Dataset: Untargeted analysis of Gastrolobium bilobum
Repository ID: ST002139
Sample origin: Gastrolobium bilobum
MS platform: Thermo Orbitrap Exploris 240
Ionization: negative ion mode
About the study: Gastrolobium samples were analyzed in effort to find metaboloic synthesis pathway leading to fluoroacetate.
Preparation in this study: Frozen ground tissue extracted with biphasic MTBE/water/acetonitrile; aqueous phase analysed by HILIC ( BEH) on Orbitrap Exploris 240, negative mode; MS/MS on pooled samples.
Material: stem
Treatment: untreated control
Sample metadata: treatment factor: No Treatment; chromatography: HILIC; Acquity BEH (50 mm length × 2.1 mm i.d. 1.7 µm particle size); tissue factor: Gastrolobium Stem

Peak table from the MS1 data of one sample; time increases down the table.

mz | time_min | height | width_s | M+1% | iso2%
118.9925 | 3.00 | 3.3e5 | 3 | - | -
168.9894 | 3.00 | 1.3e5 | 1 | - | -
257.9550 | 3.00 | 1.1e5 | 6 | - | -
153.9000 | 3.00 | 1.0e5 | 3 | - | -
212.8817 | 3.00 | 8.6e4 | 12 | - | -
231.9552 | 3.00 | 6.7e4 | 7 | - | -
90.0277 | 3.00 | 6.4e4 | 16 | - | -
166.9937 | 3.00 | 1.8e5 | 40 | - | -
227.0602 | 3.00 | 8.6e4 | 4 | - | -
75.0087 | 3.01 | 2.8e5 | 25 | - | -
404.8463 | 3.01 | 1.1e5 | 13 | - | -
161.8844 | 3.01 | 8.0e4 | 5 | - | -
178.9574 | 3.01 | 6.0e4 | 2 | - | -
146.0347 | 3.01 | 5.6e4 | 1 | - | -
199.0068 | 3.01 | 4.6e4 | 2 | - | -
214.8799 | 3.01 | 1.1e5 | 9 | - | -
386.8412 | 3.02 | 2.0e5 | 23 | - | -
90.9998 | 3.02 | 4.6e5 | 4 | - | -
183.0027 | 3.02 | 9.1e4 | 5 | - | -
376.8126 | 3.02 | 6.5e4 | 2 | - | -
340.8358 | 3.02 | 7.0e4 | 16 | - | -
225.8973 | 3.02 | 6.5e4 | 3 | - | -
174.8650 | 3.03 | 7.2e4 | 12 | - | -
190.8884 | 3.03 | 5.5e4 | 3 | - | -
178.9574 | 3.03 | 4.9e4 | 3 | - | -
163.0248 | 3.03 | 5.9e4 | 16 | - | -
116.9285 | 3.03 | 4.5e4 | 1 | - | -
534.8045 | 3.05 | 4.9e4 | 4 | - | -
68.9960 | 3.05 | 2.3e5 | 15 | - | -
163.9858 | 3.05 | 6.9e4 | 2 | - | -
297.9849 | 3.06 | 8.7e4 | 12 | - | -
114.9899 | 3.06 | 4.9e4 | 4 | - | -
227.0573 | 3.06 | 9.9e4 | 1 | - | -
248.8870 | 3.06 | 8.7e4 | 12 | - | -
96.0203 | 3.06 | 4.8e4 | 3 | - | -
146.0347 | 3.06 | 6.9e4 | 10 | - | -
456.8612 | 3.06 | 6.2e4 | 12 | - | -
187.9417 | 3.06 | 4.9e4 | 2 | - | -
189.8581 | 3.07 | 2.0e5 | 23 | - | -
182.9794 | 3.07 | 1.9e5 | 10 | - | -
